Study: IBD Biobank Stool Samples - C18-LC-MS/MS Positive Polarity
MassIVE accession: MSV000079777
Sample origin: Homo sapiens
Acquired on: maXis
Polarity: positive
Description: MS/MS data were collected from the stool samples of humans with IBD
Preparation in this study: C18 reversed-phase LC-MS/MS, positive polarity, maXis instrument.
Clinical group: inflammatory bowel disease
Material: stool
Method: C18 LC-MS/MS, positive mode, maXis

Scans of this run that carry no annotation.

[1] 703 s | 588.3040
122.9369 2
255.1195 3
273.1246 7
273.1654 7
286.1386 7
287.1377 5
287.9993 3
288.0803 2
288.1545 26
289.1584 5
299.0673 3
299.1458 59
300.1505 21
301.1605 100
301.2146 5
301.9991 2
302.1627 16
334.1953 2
373.2485 3
515.2727 3
586.2847 4
588.3055 5

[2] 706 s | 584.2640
211.0862 4
212.1335 2
228.1161 3
240.1286 2
257.1279 5
259.1544 2
271.1450 4
273.1633 3
281.0968 2
286.1323 17
287.1371 9
288.1461 5
297.1254 3
298.1319 3
299.1399 100
300.1446 20
301.1546 25
301.2201 4
302.1587 6
329.2417 2
523.2239 2
584.2698 3

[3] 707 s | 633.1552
215.1884 13
225.0555 16
226.0605 17
227.0407 12
281.0600 12
283.0555 13
285.0124 16
299.0664 26
322.7745 11
329.2409 12
333.1277 16
339.2714 13
344.4102 12
351.2500 15
355.0730 18
357.0695 34
358.0730 22
359.0399 13
373.1073 17
571.3687 13
631.4462 13
633.1525 100

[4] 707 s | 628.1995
167.0551 15
223.0650 50
225.0477 23
226.0468 15
267.0030 25
281.0526 60
282.0526 21
283.0381 16
285.0107 44
299.0642 59
300.0630 32
304.1902 15
331.1065 16
341.0235 33
355.0732 100
356.0735 30
357.0711 48
359.0320 33
360.0348 27
371.1035 49
372.1053 23
607.1525 14

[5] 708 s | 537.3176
95.0904 6
117.9924 5
119.0875 8
161.1013 6
173.0404 6
179.0111 5
188.8748 5
254.9303 6
259.0570 5
273.0826 7
273.9373 6
294.1149 6
314.1739 6
336.9967 5
351.2518 5
356.1492 5
396.3427 6
419.7500 5
495.0091 6
518.8714 6
535.3313 8
537.3188 100

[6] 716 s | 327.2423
95.0869 10
103.0834 8
117.9996 8
121.1054 8
124.0922 8
139.1187 11
150.1447 8
177.1268 9
186.8904 9
192.8846 15
199.0752 10
233.9076 8
238.8867 8
244.8843 10
245.9181 10
251.9176 9
256.8986 9
284.3098 21
285.2917 17
295.2892 9
325.2252 10
327.2408 100

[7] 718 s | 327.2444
111.1254 11
115.9678 10
125.1358 11
140.0707 10
174.8677 10
180.8750 11
207.8802 10
215.8976 11
227.0439 13
233.9107 16
235.9048 15
241.1330 11
248.2348 11
268.0618 12
269.8091 11
284.3105 16
285.2914 19
303.3000 10
315.1566 10
325.1939 13
325.2326 20
327.2444 100

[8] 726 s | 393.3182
115.9715 13
122.0320 9
131.0098 9
137.0999 10
149.0313 100
149.1376 10
150.0342 10
153.0274 10
156.9907 9
159.0011 13
167.0443 10
173.0219 10
175.0018 23
181.0595 17
195.0790 9
199.1228 10
245.1646 10
253.1373 9
256.0935 9
261.2439 9
281.1869 9
393.3126 40

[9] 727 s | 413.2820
97.0664 10
137.1397 10
153.9955 10
158.9911 10
174.0184 11
189.0217 36
191.1561 11
210.1952 10
222.1625 11
248.2643 11
254.0672 12
295.2272 10
298.1204 10
301.1519 28
302.1485 31
319.1723 10
325.2668 11
340.2820 10
357.2949 11
393.3615 10
410.4895 10
413.2829 100

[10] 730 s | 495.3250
181.0907 12
188.0363 12
196.8965 12
218.1755 12
237.1759 13
242.9073 12
250.9474 12
272.9512 14
282.8434 12
282.9638 17
294.9795 12
300.2125 12
325.8282 12
329.2676 13
335.0448 13
354.9863 12
355.0425 15
355.3197 12
377.0916 12
451.3365 13
459.4131 13
495.3268 100

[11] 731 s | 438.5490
103.8724 52
121.0386 36
145.0032 36
148.9895 42
149.0372 100
157.0098 48
172.9822 38
185.0013 36
187.0053 35
187.0488 34
192.0517 46
192.8901 35
195.1433 40
215.2739 35
231.0975 43
232.8899 34
240.1784 39
247.9984 34
269.1228 35
279.1246 36
333.2122 38
375.2702 38

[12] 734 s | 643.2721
115.9619 19
119.0804 6
162.0711 6
195.9167 6
236.9442 6
250.1751 6
273.2026 6
285.8135 7
319.0737 6
339.8423 6
343.2307 7
377.0186 6
387.2064 6
393.3599 6
424.1956 6
424.3347 6
454.2564 8
473.9061 6
523.2101 6
530.8537 7
549.3452 6
643.2737 100
